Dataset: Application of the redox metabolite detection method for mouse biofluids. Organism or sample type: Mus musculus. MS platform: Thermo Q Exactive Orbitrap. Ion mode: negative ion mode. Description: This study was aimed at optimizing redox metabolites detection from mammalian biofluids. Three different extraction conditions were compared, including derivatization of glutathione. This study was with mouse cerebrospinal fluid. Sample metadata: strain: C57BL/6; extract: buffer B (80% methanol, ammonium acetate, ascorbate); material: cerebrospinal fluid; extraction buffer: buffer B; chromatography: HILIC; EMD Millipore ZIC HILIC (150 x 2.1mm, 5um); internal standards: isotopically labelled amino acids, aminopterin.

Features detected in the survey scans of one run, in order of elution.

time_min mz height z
7.02 162.960 9.4e4 -
7.02 233.078 2.4e4 -
7.02 143.046 2.4e4 -
7.02 167.038 2.3e4 -
7.02 159.030 2.1e4 -
7.02 215.068 2.1e4 -
7.02 149.061 1.9e4 -
7.04 426.937 1.3e5 -
7.04 364.991 6.9e4 -
7.04 298.943 3.7e4 -
7.04 116.072 1.1e5 -
7.04 334.897 5.0e4 -
7.04 140.966 3.0e4 -
7.04 269.078 2.7e4 -
7.04 298.156 2.7e4 -
7.04 259.093 2.5e4 -
7.04 157.051 2.5e4 -
7.04 287.005 2.1e4 -
7.04 206.047 2.1e4 -
7.04 320.063 1.9e4 -
7.07 176.020 3.0e4 -
7.07 262.153 2.2e4 -
7.07 265.164 2.0e4 -
7.09 290.052 3.8e4 -
7.09 134.047 3.5e4 -
7.09 262.907 3.5e4 -
7.09 93.019 3.2e4 -
7.09 257.240 2.9e4 -
7.09 125.900 2.3e4 -
7.09 173.118 2.2e4 -
7.09 123.009 2.1e4 -
7.09 214.000 1.9e4 -
7.11 248.058 2.5e4 -
7.12 96.978 1.0e5 -
7.12 184.968 4.0e4 -
7.12 194.940 3.8e4 -
7.12 173.958 3.2e4 -
7.12 168.013 2.4e4 -
7.12 174.955 2.3e4 -
7.12 130.051 2.0e4 -
7.12 249.171 1.9e4 -
7.14 179.056 4.7e4 -
7.14 99.020 3.3e4 -
7.14 113.097 2.2e4 -
7.14 191.108 2.1e4 -
7.17 426.938 9.8e4 -
7.17 156.943 7.3e4 -
7.17 364.991 6.7e4 -
7.17 152.989 6.7e4 -
7.17 285.073 6.2e4 -
7.17 309.174 5.7e4 -
7.17 86.000 5.7e4 -
7.17 352.089 5.6e4 -
7.17 88.988 5.5e4 -
7.17 244.906 4.3e4 -
7.17 269.078 3.6e4 -
7.17 249.042 3.4e4 -
7.17 227.020 3.4e4 -
7.17 272.958 2.8e4 -
7.17 212.002 2.4e4 -
7.17 211.025 2.4e4 -
7.17 236.979 2.3e4 -
7.17 131.071 2.2e4 -
7.17 77.970 2.2e4 -
7.17 337.206 2.0e4 -
7.17 151.077 1.9e4 -
7.19 127.004 6.5e4 -
7.19 244.046 3.8e4 -
7.22 165.077 3.5e4 -
7.22 153.019 2.7e4 -
7.22 86.025 2.4e4 -
7.24 230.975 3.2e4 -
7.24 278.985 3.2e4 -
7.24 133.066 2.6e4 -
7.24 260.041 2.2e4 -
7.24 138.942 2.2e4 -
7.24 221.118 2.0e4 -
7.24 305.981 2.0e4 -
7.26 308.953 1.9e4 -
7.27 159.066 3.4e4 -
7.27 219.040 3.1e4 -
7.27 194.082 2.8e4 -
7.27 93.019 2.6e4 -
7.27 328.879 2.5e4 -
7.27 170.997 2.3e4 -
7.27 164.986 2.2e4 -
7.27 125.097 2.2e4 -
7.27 166.023 2.0e4 -
7.27 431.031 1.9e4 -
7.27 170.082 1.9e4 -
7.29 107.024 1.4e5 -
7.29 277.057 8.2e4 -
7.29 257.982 6.5e4 -
7.29 232.966 6.3e4 -
7.29 303.985 5.4e4 -
7.29 277.145 2.8e4 -
7.29 197.009 2.6e4 -
7.29 166.957 2.5e4 -
7.29 221.182 2.4e4 -
7.29 136.974 2.3e4 -
